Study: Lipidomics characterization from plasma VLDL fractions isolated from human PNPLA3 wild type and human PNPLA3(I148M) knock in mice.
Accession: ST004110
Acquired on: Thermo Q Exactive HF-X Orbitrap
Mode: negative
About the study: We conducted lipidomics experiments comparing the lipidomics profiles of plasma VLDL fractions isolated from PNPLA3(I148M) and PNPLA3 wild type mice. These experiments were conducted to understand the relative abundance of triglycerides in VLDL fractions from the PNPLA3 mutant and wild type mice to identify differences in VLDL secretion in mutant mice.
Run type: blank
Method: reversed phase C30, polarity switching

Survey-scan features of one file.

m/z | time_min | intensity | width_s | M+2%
602.9165 | 6.71 | 8.1e4 | 43 | -
347.8759 | 6.71 | 8.0e4 | 10 | -
688.9579 | 6.71 | 7.4e4 | 11 | -
554.8740 | 6.73 | 2.3e5 | 81 | -
249.2195 | 6.73 | 1.7e5 | 21 | -
552.9427 | 6.73 | 1.7e5 | 72 | -
540.8342 | 6.73 | 1.0e5 | 10 | -
598.9224 | 6.73 | 9.4e4 | 77 | -
426.8866 | 6.73 | 8.8e4 | 9 | -
590.8981 | 6.74 | 1.5e5 | 11 | -
554.9392 | 6.74 | 9.9e4 | 63 | -
335.0518 | 6.74 | 7.4e4 | 17 | -
357.0627 | 6.76 | 2.5e5 | 7 | -
576.8824 | 6.76 | 1.4e5 | 47 | -
508.8690 | 6.76 | 1.0e5 | 81 | -
748.6215 | 6.76 | 9.5e4 | 7 | -
359.1083 | 6.76 | 9.2e4 | 10 | -
644.8048 | 6.76 | 8.5e4 | 19 | -
250.9806 | 6.76 | 7.3e4 | 4 | -
536.8643 | 6.77 | 1.8e5 | 78 | -
492.8562 | 6.77 | 1.3e5 | 45 | -
623.8650 | 6.77 | 1.0e5 | 21 | -
600.9194 | 6.77 | 1.0e5 | 19 | -
670.8380 | 6.77 | 8.7e4 | 8 | -
573.8904 | 6.77 | 7.8e4 | 11 | -
472.9361 | 6.79 | 1.9e5 | 23 | -
224.8794 | 6.79 | 1.8e5 | 52 | -
249.9639 | 6.79 | 1.2e5 | 8 | -
460.8920 | 6.79 | 9.6e4 | 58 | -
248.7755 | 6.79 | 9.1e4 | 15 | -
607.8518 | 6.79 | 9.0e4 | 14 | -
660.8176 | 6.79 | 8.8e4 | 25 | -
253.1449 | 6.79 | 7.7e4 | 17 | -
506.8718 | 6.80 | 1.2e5 | 46 | -
486.9522 | 6.80 | 1.2e5 | 62 | -
346.8847 | 6.80 | 8.3e4 | 6 | -
236.9299 | 6.81 | 9.4e4 | 35 | -
590.8319 | 6.83 | 7.8e4 | 27 | -
616.8704 | 6.84 | 1.6e5 | 89 | -
490.8587 | 6.84 | 1.0e5 | 84 | -
642.8074 | 6.87 | 1.8e5 | 66 | -
249.0100 | 6.89 | 1.4e5 | 9 | -
466.9448 | 6.89 | 1.3e5 | 48 | -
619.8711 | 6.89 | 9.4e4 | 18 | -
208.0725 | 6.90 | 8.7e4 | 28 | -
626.8562 | 6.90 | 7.9e4 | 42 | -
1733.9425 | 6.92 | 1.4e5 | 63 | -
209.0455 | 6.92 | 1.2e5 | 5 | -
229.0505 | 6.92 | 8.7e4 | 5 | -
384.9485 | 6.92 | 8.4e4 | 47 | -
313.0724 | 6.92 | 8.2e4 | 7 | -
688.9578 | 6.92 | 7.5e4 | 13 | -
274.9138 | 6.92 | 7.3e4 | 8 | -
692.7811 | 6.93 | 9.0e4 | 19 | -
346.9972 | 6.93 | 7.3e4 | 12 | -
414.9849 | 6.93 | 7.1e4 | 9 | -
401.0881 | 6.95 | 1.6e5 | 8 | -
272.0508 | 6.95 | 1.2e5 | 15 | -
587.9065 | 6.95 | 1.1e5 | 37 | -
249.2200 | 6.96 | 1.7e5 | 17 | -
249.9639 | 6.96 | 1.3e5 | 13 | -
666.8448 | 6.96 | 9.3e4 | 15 | -
534.8668 | 6.96 | 8.3e4 | 8 | -
550.8803 | 7.01 | 2.2e5 | 71 | -
294.9539 | 7.01 | 1.2e5 | 13 | -
201.0988 | 7.01 | 8.3e4 | 14 | -
586.8380 | 7.02 | 1.2e5 | 63 | -
353.9548 | 7.02 | 9.3e4 | 28 | -
229.0081 | 7.02 | 7.2e4 | 20 | -
468.9421 | 7.04 | 2.3e5 | 79 | -
248.9372 | 7.04 | 1.4e5 | 5 | -
249.1168 | 7.04 | 1.1e5 | 29 | -
359.1081 | 7.04 | 8.5e4 | 16 | -
249.4391 | 7.07 | 7.8e4 | 11 | -
470.9133 | 7.08 | 8.6e4 | 37 | -
209.0456 | 7.08 | 8.0e4 | 12 | -
1266.9850 | 7.08 | 7.1e4 | 14 | -
582.9094 | 7.10 | 1.8e5 | 72 | -
668.8425 | 7.10 | 1.5e5 | 12 | -
249.9636 | 7.10 | 1.5e5 | 5 | -
458.8948 | 7.10 | 1.4e5 | 48 | -
514.9216 | 7.10 | 1.2e5 | 90 | -
248.8295 | 7.10 | 1.2e5 | 36 | -
480.9604 | 7.10 | 7.7e4 | 24 | -
470.9392 | 7.11 | 2.3e5 | 50 | -
482.9578 | 7.11 | 1.8e5 | 66 | -
634.8811 | 7.11 | 1.7e5 | 64 | -
248.8262 | 7.11 | 8.6e4 | 10 | -
540.9238 | 7.13 | 1.2e5 | 31 | -
573.8912 | 7.13 | 1.2e5 | 44 | -
828.6249 | 7.13 | 8.9e4 | 10 | -
347.8761 | 7.13 | 7.5e4 | 7 | -
494.8529 | 7.14 | 1.0e5 | 80 | -
229.0504 | 7.16 | 9.0e4 | 11 | -
536.9295 | 7.17 | 2.4e5 | 72 | -
249.9637 | 7.17 | 1.2e5 | 6 | -
396.8917 | 7.17 | 8.9e4 | 30 | -
249.0144 | 7.17 | 8.6e4 | 9 | -
527.4670 | 7.17 | 8.2e4 | 7 | -
632.8833 | 7.19 | 1.4e5 | 39 | -
242.1766 | 7.19 | 1.2e5 | 167 | -
514.8943 | 7.19 | 8.3e4 | 5 | -
244.1140 | 7.19 | 7.5e4 | 32 | -
670.8384 | 7.20 | 1.1e5 | 23 | -
650.8321 | 7.20 | 1.0e5 | 16 | -
550.9453 | 7.22 | 1.7e5 | 70 | -
548.9484 | 7.22 | 1.5e5 | 25 | -
249.9639 | 7.22 | 1.3e5 | 5 | -
249.1175 | 7.22 | 1.3e5 | 20 | -
621.8680 | 7.22 | 1.1e5 | 85 | -
600.9194 | 7.22 | 1.0e5 | 22 | -
247.7952 | 7.22 | 1.0e5 | 46 | -
201.0989 | 7.22 | 7.3e4 | 5 | -
762.6022 | 7.23 | 2.3e5 | 44 | -
250.1599 | 7.23 | 1.1e5 | 38 | -
335.0518 | 7.23 | 9.8e4 | 32 | -
607.8524 | 7.23 | 9.8e4 | 24 | -
506.8969 | 7.25 | 2.4e5 | 91 | -
538.8611 | 7.25 | 2.2e5 | 80 | -
568.8929 | 7.25 | 2.0e5 | 68 | -
688.9580 | 7.25 | 8.7e4 | 27 | -
346.9973 | 7.25 | 7.3e4 | 12 | -
538.9266 | 7.26 | 2.3e5 | 61 | -
534.9314 | 7.28 | 1.6e5 | 26 | -
702.8035 | 7.28 | 8.5e4 | 7 | -
267.0678 | 7.28 | 7.9e4 | 8 | -
253.1449 | 7.28 | 7.4e4 | 14 | -
652.8290 | 7.29 | 2.3e5 | 85 | -
815.6054 | 7.29 | 1.1e5 | 26 | -
548.8827 | 7.29 | 9.0e4 | 37 | -
540.8338 | 7.29 | 7.6e4 | 25 | -
452.9232 | 7.31 | 1.1e5 | 64 | -
505.9040 | 7.31 | 8.4e4 | 12 | -
612.8392 | 7.31 | 7.9e4 | 12 | -
727.6492 | 7.32 | 1.6e5 | 23 | -
670.8383 | 7.32 | 1.2e5 | 21 | -
248.7754 | 7.32 | 1.1e5 | 6 | -
256.9555 | 7.32 | 1.1e5 | 16 | -
793.6300 | 7.34 | 2.3e5 | 33 | -
624.8590 | 7.34 | 2.1e5 | 55 | -
540.8579 | 7.34 | 1.8e5 | 27 | -
743.5958 | 7.34 | 1.8e5 | 73 | -
763.6053 | 7.34 | 1.2e5 | 57 | -
556.8714 | 7.34 | 1.2e5 | 85 | -
584.8411 | 7.34 | 1.0e5 | 19 | -
571.8937 | 7.34 | 9.0e4 | 56 | -
574.8185 | 7.34 | 7.8e4 | 35 | -
564.8955 | 7.34 | 7.6e4 | 17 | -
575.8883 | 7.34 | 7.2e4 | 14 | -
610.8428 | 7.35 | 1.7e5 | 30 | -
588.8353 | 7.35 | 1.1e5 | 40 | -
249.9638 | 7.35 | 1.1e5 | 6 | -
272.0510 | 7.35 | 9.8e4 | 14 | -
619.8708 | 7.37 | 1.1e5 | 17 | -
522.9102 | 7.37 | 1.0e5 | 59 | -
1965.9270 | 7.37 | 1.0e5 | 14 | -
600.9196 | 7.37 | 9.8e4 | 36 | -
1266.9863 | 7.38 | 9.0e4 | 16 | -
484.9550 | 7.40 | 1.8e5 | 70 | -
248.9368 | 7.40 | 1.5e5 | 7 | -
666.8452 | 7.40 | 1.1e5 | 41 | -
644.8047 | 7.41 | 1.1e5 | 80 | -
585.9098 | 7.41 | 9.8e4 | 45 | -
201.0989 | 7.41 | 9.7e4 | 13 | -
602.8540 | 7.43 | 1.5e5 | 44 | -
638.8130 | 7.44 | 1.5e5 | 56 | -
249.9636 | 7.44 | 9.8e4 | 5 | -
230.9561 | 7.46 | 7.2e4 | 10 | -
249.9638 | 7.49 | 1.1e5 | 5 | -
472.9113 | 7.49 | 9.7e4 | 76 | -
572.8221 | 7.49 | 7.9e4 | 5 | -
359.1080 | 7.50 | 8.2e4 | 32 | -
267.0680 | 7.52 | 8.5e4 | 9 | -
371.8761 | 7.52 | 7.7e4 | 24 | -
335.0519 | 7.55 | 8.8e4 | 6 | -
259.9359 | 7.55 | 7.4e4 | 10 | -
301.5261 | 7.55 | 7.2e4 | 25 | -
499.4361 | 7.56 | 8.9e4 | 16 | -
203.0601 | 7.56 | 7.4e4 | 29 | -
243.0604 | 7.58 | 7.5e4 | 12 | -
304.9146 | 7.59 | 9.1e4 | 8 | -
396.8917 | 7.59 | 7.8e4 | 15 | -
282.9428 | 7.61 | 1.1e5 | 63 | -
715.6139 | 7.61 | 1.1e5 | 19 | -
1433.9638 | 7.61 | 8.6e4 | 12 | -
660.8181 | 7.61 | 7.2e4 | 10 | -
262.9896 | 7.62 | 9.4e4 | 18 | -
548.9485 | 7.62 | 8.6e4 | 33 | -
228.0701 | 7.62 | 8.6e4 | 9 | -
314.0217 | 7.62 | 7.8e4 | 10 | -
384.9484 | 7.65 | 1.0e5 | 25 | -
572.8215 | 7.65 | 7.1e4 | 6 | -
224.8793 | 7.67 | 1.6e5 | 12 | -
249.9639 | 7.67 | 9.9e4 | 10 | -
249.2129 | 7.68 | 2.0e5 | 26 | -
210.8838 | 7.68 | 1.7e5 | 12 | -
212.8817 | 7.68 | 1.6e5 | 9 | -
273.0340 | 7.68 | 1.3e5 | 7 | -
248.8264 | 7.71 | 1.1e5 | 8 | -
483.4428 | 7.71 | 1.0e5 | 23 | -
